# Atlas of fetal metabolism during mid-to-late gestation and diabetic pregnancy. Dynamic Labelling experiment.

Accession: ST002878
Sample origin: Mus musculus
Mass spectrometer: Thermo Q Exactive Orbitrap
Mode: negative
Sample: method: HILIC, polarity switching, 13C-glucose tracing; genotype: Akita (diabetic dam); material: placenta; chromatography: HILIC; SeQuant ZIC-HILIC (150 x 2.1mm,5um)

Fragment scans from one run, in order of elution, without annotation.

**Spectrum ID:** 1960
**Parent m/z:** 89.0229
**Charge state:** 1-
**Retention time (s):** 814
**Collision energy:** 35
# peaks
* <89.0228, 1000>
* <70.1604, 53>
* <68.1117, 51>
* <59.0128, 51>
* <51.5902, 44>

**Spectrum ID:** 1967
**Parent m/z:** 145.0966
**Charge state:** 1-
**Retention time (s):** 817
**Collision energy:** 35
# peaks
* <145.0966, 1000>
* <118.0397, 71>
* <56.9943, 65>
* <101.0591, 50>
* <83.0488, 27>
* <107.0871, 14>

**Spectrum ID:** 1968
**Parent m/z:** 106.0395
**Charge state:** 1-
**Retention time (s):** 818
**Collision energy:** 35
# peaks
* <106.0395, 1000>
* <65.0130, 121>
* <64.0177, 90>
* <52.0672, 11>

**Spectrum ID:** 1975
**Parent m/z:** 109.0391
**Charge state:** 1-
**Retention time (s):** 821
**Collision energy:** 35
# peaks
* <68.0126, 1000>
* <53.9801, 575>
* <52.0522, 566>
* <56.9712, 499>

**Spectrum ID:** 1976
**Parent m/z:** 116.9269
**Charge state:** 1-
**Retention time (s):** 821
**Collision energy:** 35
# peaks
* <116.9269, 1000>
* <99.9242, 196>
* <73.0279, 26>
* <60.9915, 14>

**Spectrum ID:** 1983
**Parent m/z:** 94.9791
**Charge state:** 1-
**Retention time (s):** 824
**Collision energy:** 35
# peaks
* <76.9685, 1000>
* <94.9791, 416>

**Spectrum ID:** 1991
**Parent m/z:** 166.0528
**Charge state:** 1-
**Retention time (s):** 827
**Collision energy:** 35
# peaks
* <166.0528, 1000>
* <79.9558, 370>
* <80.9636, 30>

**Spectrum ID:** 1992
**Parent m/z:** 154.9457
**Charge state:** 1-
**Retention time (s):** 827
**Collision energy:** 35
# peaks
* <154.9457, 1000>
* <136.9347, 10>
* <76.9687, 10>

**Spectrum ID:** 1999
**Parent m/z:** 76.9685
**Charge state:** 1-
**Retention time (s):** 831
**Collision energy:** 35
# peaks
* <76.9685, 1000>
* <59.9657, 7>
* <58.9703, 6>

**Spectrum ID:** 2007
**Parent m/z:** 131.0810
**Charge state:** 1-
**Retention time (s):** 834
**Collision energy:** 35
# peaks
* <131.0809, 1000>
* <87.0435, 74>
* <89.0128, 35>
* <113.9252, 32>
* <65.0129, 30>

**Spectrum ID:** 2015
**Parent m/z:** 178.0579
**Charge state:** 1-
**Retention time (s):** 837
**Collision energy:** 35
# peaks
* <122.9667, 1000>
* <56.9942, 987>
* <156.9191, 955>
* <72.9439, 675>

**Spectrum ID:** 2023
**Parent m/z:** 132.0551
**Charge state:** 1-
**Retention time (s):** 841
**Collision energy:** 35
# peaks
* <115.9190, 1000>
* <115.0020, 186>
* <91.0288, 105>
* <106.0396, 102>
* <71.0123, 78>
* <68.9942, 67>
* <60.0763, 55>

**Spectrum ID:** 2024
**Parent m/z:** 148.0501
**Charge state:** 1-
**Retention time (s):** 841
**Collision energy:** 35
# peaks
* <105.3676, 1000>
* <79.9558, 858>
* <125.6230, 712>
* <61.0457, 605>
* <50.4906, 582>
* <57.8458, 567>
* <51.7446, 555>

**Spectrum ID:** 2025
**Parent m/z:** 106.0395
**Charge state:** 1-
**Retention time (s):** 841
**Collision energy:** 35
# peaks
* <106.0394, 1000>
* <65.0129, 179>
* <64.0178, 92>
* <89.0176, 19>
* <51.0329, 14>

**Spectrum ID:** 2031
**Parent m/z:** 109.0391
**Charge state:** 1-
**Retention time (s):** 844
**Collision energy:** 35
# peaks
* <94.2466, 1000>
* <103.4675, 971>
* <79.7804, 965>
* <105.5470, 964>
* <76.4754, 841>

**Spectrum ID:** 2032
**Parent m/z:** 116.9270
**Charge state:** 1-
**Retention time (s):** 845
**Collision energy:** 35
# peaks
* <116.9269, 1000>
* <99.9242, 220>
* <73.0280, 26>
* <60.9917, 9>

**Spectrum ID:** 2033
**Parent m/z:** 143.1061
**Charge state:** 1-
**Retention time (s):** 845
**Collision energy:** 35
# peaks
* <143.1059, 1000>
* <99.0437, 93>
* <126.8454, 48>
* <114.0599, 47>

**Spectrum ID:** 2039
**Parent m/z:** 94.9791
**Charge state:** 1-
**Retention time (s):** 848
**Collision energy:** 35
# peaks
* <76.9685, 1000>
* <94.9790, 438>

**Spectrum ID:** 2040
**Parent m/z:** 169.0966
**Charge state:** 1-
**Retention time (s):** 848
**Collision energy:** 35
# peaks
* <169.0969, 1000>
* <125.0954, 90>
* <71.0122, 68>
* <120.8321, 41>
* <101.1273, 39>

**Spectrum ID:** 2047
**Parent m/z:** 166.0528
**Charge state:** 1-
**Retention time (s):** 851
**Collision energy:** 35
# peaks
* <166.0528, 1000>
* <79.9558, 373>
* <80.9636, 25>

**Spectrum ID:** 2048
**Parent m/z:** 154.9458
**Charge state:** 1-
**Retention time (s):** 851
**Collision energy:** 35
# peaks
* <154.9456, 1000>
* <76.9685, 12>
* <136.9351, 7>

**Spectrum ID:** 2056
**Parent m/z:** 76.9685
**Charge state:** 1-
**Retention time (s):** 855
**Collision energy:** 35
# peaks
* <76.9685, 1000>
* <59.9658, 9>
* <58.9704, 8>

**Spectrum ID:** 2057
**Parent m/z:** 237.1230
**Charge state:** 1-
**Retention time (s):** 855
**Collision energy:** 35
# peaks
* <237.1234, 1000>
* <193.1332, 113>
* <173.9611, 26>
* <82.9384, 25>
* <102.8872, 21>

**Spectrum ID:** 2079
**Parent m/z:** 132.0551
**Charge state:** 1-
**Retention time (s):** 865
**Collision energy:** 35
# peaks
* <115.9190, 1000>
* <115.0019, 158>
* <71.0122, 148>
* <91.0287, 132>
* <65.0131, 112>
* <106.0394, 105>
* <116.1184, 94>
* <99.8509, 78>
* <67.0902, 70>

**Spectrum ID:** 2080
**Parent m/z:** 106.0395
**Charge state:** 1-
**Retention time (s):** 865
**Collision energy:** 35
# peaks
* <106.0394, 1000>
* <65.0129, 110>
* <64.0178, 73>
* <74.9397, 13>

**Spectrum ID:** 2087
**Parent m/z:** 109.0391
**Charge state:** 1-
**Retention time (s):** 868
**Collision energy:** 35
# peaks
* <68.0127, 1000>
* <85.8801, 750>
* <50.4137, 587>
* <58.7555, 515>
* <50.7079, 480>

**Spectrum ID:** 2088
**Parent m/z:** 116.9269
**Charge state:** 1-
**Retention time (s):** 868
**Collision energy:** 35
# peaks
* <116.9269, 1000>
* <99.9242, 209>
* <73.0279, 26>
* <60.9914, 10>

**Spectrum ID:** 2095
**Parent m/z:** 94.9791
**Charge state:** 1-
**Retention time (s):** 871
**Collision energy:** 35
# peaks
* <76.9685, 1000>
* <94.9791, 453>

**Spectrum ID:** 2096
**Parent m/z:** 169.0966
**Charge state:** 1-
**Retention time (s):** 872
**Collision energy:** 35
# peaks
* <169.0969, 1000>
* <125.0955, 95>
* <71.0123, 68>
* <164.9715, 39>
* <73.0910, 35>
* <110.9493, 34>

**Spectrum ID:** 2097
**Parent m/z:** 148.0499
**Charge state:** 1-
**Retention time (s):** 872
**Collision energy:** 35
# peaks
* <97.3820, 1000>
* <69.4173, 961>
* <87.7295, 960>
* <69.9785, 914>
* <106.0393, 850>
* <81.6339, 828>
* <66.6762, 789>
* <60.4272, 779>
* <50.4290, 773>
* <78.6445, 764>
* <73.1396, 750>
* <70.2563, 750>

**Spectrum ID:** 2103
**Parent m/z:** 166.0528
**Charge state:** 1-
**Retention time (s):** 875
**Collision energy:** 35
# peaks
* <166.0528, 1000>
* <79.9558, 345>
* <80.9636, 27>

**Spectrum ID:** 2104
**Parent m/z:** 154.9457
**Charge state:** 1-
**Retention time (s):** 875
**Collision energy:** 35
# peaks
* <154.9456, 1000>
* <136.9476, 7>
* <76.9687, 7>
* <136.9355, 5>

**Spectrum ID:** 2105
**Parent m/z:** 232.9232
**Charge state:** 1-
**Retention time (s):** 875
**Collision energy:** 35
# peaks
* <214.9106, 1000>
* <232.9229, 760>

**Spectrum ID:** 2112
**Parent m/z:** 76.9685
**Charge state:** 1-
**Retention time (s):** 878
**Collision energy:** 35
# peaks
* <76.9685, 1000>
* <58.9704, 9>
* <59.9658, 7>

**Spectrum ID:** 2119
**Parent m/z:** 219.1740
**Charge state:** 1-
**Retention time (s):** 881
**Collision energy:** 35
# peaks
* <219.1741, 1000>
* <60.6108, 11>
* <169.2734, 10>
* <59.9210, 9>

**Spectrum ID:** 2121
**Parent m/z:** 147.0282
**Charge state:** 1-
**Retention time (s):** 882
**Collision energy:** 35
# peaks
* <147.0276, 1000>
* <87.0070, 582>
* <61.9869, 503>

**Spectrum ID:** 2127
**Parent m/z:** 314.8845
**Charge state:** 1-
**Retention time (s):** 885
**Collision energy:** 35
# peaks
* <314.8849, 1000>
* <296.8738, 941>
* <274.8925, 179>
* <192.0730, 39>
* <56.9291, 30>

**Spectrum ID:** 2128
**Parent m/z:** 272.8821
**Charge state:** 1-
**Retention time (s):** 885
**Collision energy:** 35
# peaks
* <116.9269, 1000>
* <272.8817, 59>
* <254.8708, 37>
* <211.1808, 23>
* <254.9193, 23>
* <102.9968, 23>

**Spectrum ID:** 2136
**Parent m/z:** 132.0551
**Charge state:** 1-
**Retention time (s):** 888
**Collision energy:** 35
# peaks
* <115.9192, 1000>
* <115.0017, 194>
* <91.0286, 145>
* <67.0287, 103>
* <65.0130, 85>
* <84.0001, 79>

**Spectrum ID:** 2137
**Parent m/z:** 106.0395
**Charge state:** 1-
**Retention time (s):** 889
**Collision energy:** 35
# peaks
* <106.0394, 1000>
* <65.0129, 146>
* <64.0178, 73>
* <93.1004, 19>
* <59.0399, 16>
* <74.0097, 15>

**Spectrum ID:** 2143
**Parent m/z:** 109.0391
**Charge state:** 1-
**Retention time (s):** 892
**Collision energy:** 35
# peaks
* <81.8367, 1000>
* <53.3633, 992>
* <66.7985, 941>

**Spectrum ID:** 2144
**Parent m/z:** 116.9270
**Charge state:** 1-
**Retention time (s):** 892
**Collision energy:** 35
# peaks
* <116.9269, 1000>
* <99.9242, 207>
* <73.0280, 22>
* <60.9916, 8>

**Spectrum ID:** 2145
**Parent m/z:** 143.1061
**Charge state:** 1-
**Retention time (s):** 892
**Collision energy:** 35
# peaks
* <143.1061, 1000>
* <99.0433, 83>
* <61.9442, 39>
* <68.8917, 37>

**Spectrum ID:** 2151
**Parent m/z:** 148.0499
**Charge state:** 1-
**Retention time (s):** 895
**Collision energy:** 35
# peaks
* <70.4383, 1000>
* <80.8138, 969>
* <58.9904, 875>
* <58.4465, 866>

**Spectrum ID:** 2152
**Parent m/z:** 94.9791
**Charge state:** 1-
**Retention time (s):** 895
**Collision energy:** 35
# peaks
* <76.9685, 1000>
* <94.9791, 431>

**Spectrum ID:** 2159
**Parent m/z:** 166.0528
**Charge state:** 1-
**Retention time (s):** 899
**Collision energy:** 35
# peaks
* <166.0528, 1000>
* <79.9558, 364>
* <80.9636, 33>

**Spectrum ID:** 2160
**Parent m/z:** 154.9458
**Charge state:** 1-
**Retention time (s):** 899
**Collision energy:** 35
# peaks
* <154.9456, 1000>
* <76.9685, 10>
* <136.9465, 8>
* <136.9350, 8>
* <129.0437, 5>

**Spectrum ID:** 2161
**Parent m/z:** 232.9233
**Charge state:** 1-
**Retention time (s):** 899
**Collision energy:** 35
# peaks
* <214.9104, 1000>
* <232.9230, 718>

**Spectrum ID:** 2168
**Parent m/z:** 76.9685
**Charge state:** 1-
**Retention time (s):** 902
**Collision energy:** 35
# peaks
* <76.9685, 1000>
* <58.9704, 8>
* <59.9658, 6>

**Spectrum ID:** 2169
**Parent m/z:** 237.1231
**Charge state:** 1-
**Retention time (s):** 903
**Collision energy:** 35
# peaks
* <237.1235, 1000>
* <193.1333, 155>
* <156.9515, 27>
* <78.9576, 24>

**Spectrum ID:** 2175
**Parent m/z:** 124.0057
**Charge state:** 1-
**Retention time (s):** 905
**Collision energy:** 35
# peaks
* <124.0059, 1000>
* <79.9557, 274>
* <82.0281, 166>
* <73.0905, 141>

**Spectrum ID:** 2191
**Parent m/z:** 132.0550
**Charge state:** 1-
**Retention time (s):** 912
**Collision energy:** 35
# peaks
* <115.9190, 1000>
* <115.0019, 307>
* <106.0394, 181>
* <65.0130, 115>
* <78.1004, 112>
* <71.0123, 109>
* <58.0098, 80>

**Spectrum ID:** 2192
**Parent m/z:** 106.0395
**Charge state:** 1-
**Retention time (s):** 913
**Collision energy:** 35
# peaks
* <106.0395, 1000>
* <65.0130, 94>
* <64.0177, 82>

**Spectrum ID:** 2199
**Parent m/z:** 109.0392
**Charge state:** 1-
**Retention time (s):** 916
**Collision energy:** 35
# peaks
* <55.5133, 1000>
* <89.9876, 924>
* <66.4773, 914>
* <67.3159, 903>
* <60.5706, 859>
* <58.8026, 848>

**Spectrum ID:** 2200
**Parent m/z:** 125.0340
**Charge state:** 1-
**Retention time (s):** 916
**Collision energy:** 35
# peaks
* <125.0337, 1000>
* <94.9796, 315>
* <70.0873, 230>

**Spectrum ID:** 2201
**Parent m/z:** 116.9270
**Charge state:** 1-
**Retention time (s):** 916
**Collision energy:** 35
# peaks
* <116.9269, 1000>
* <99.9242, 201>
* <73.0280, 20>
* <60.9916, 8>

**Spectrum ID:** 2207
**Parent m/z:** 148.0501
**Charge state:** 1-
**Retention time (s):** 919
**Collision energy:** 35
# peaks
* <106.0397, 1000>
* <122.4993, 751>
* <60.5396, 628>
* <64.3399, 617>
* <72.3044, 614>
* <69.5420, 608>

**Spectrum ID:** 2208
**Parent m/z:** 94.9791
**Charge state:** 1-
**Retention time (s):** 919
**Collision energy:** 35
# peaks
* <76.9685, 1000>
* <94.9791, 431>

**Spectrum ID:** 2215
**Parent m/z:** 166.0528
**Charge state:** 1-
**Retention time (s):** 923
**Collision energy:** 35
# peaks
* <166.0528, 1000>
* <79.9558, 337>
* <80.9636, 30>

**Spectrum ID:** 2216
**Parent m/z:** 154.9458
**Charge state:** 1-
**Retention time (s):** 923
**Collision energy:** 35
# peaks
* <154.9456, 1000>
* <136.9473, 13>
* <76.9683, 11>
* <136.9350, 8>
